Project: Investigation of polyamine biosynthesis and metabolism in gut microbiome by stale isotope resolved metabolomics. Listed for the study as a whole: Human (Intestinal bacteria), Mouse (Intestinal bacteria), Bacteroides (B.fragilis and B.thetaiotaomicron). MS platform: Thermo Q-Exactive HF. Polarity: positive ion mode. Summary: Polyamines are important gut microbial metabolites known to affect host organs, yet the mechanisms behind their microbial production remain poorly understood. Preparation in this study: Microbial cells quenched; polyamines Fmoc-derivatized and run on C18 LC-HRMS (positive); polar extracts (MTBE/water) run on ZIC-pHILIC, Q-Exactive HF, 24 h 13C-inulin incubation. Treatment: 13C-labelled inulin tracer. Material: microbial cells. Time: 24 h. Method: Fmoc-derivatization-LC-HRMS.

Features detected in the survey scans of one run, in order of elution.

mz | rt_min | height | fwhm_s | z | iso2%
80.050 | 3.72 | 1.1e6 | 6 | - | -
416.227 | 3.72 | 1.0e6 | 8 | 1 | -
102.128 | 3.72 | 3.1e6 | 3 | - | -
114.091 | 3.72 | 2.1e6 | 6 | - | -
131.156 | 3.72 | 1.0e6 | 15 | - | -
115.112 | 3.74 | 1.1e6 | 4 | - | -
491.286 | 3.74 | 1.4e6 | 5 | - | -
89.060 | 3.75 | 4.2e6 | 2 | - | -
88.112 | 3.75 | 1.9e6 | 3 | - | -
326.704 | 3.76 | 4.6e6 | 6 | 2 | -
277.154 | 3.76 | 7.8e5 | 5 | 1 | -
652.401 | 3.76 | 8.4e5 | 5 | 1 | 12
91.039 | 3.78 | 1.8e6 | 8 | - | -
279.170 | 3.78 | 6.5e5 | 5 | - | -
350.206 | 3.78 | 6.3e5 | 4 | 2 | -
372.176 | 3.78 | 1.2e6 | 6 | 1 | -
104.050 | 3.79 | 4.2e6 | 3 | - | -
128.951 | 3.79 | 9.2e5 | 55 | - | -
432.279 | 3.79 | 7.9e5 | 5 | 1 | -
342.238 | 3.79 | 6.9e5 | 5 | - | -
89.060 | 3.79 | 4.5e6 | 3 | - | -
116.053 | 3.79 | 2.1e6 | 9 | - | -
397.207 | 3.80 | 1.4e6 | 6 | 1 | -
101.096 | 3.80 | 1.6e6 | 1 | - | -
116.071 | 3.80 | 9.5e5 | 8 | - | -
288.678 | 3.81 | 3.0e6 | 7 | 2 | -
115.112 | 3.81 | 1.1e6 | 11 | - | -
130.154 | 3.82 | 1.6e6 | 4 | - | -
114.091 | 3.83 | 2.1e6 | 2 | - | -
461.286 | 3.83 | 1.1e6 | 7 | 1 | 4
153.127 | 3.83 | 2.7e6 | 27 | - | -
91.039 | 3.83 | 1.7e6 | 8 | - | -
80.050 | 3.83 | 1.1e6 | 4 | - | -
130.164 | 3.84 | 1.8e6 | 20 | - | -
101.096 | 3.84 | 1.7e6 | 4 | - | -
88.113 | 3.85 | 1.7e6 | 1 | - | -
131.156 | 3.85 | 9.9e5 | 11 | 1 | -
135.117 | 3.86 | 1.3e6 | 17 | - | -
461.242 | 3.86 | 2.6e6 | 5 | 1 | -
88.112 | 3.87 | 1.9e6 | 2 | - | -
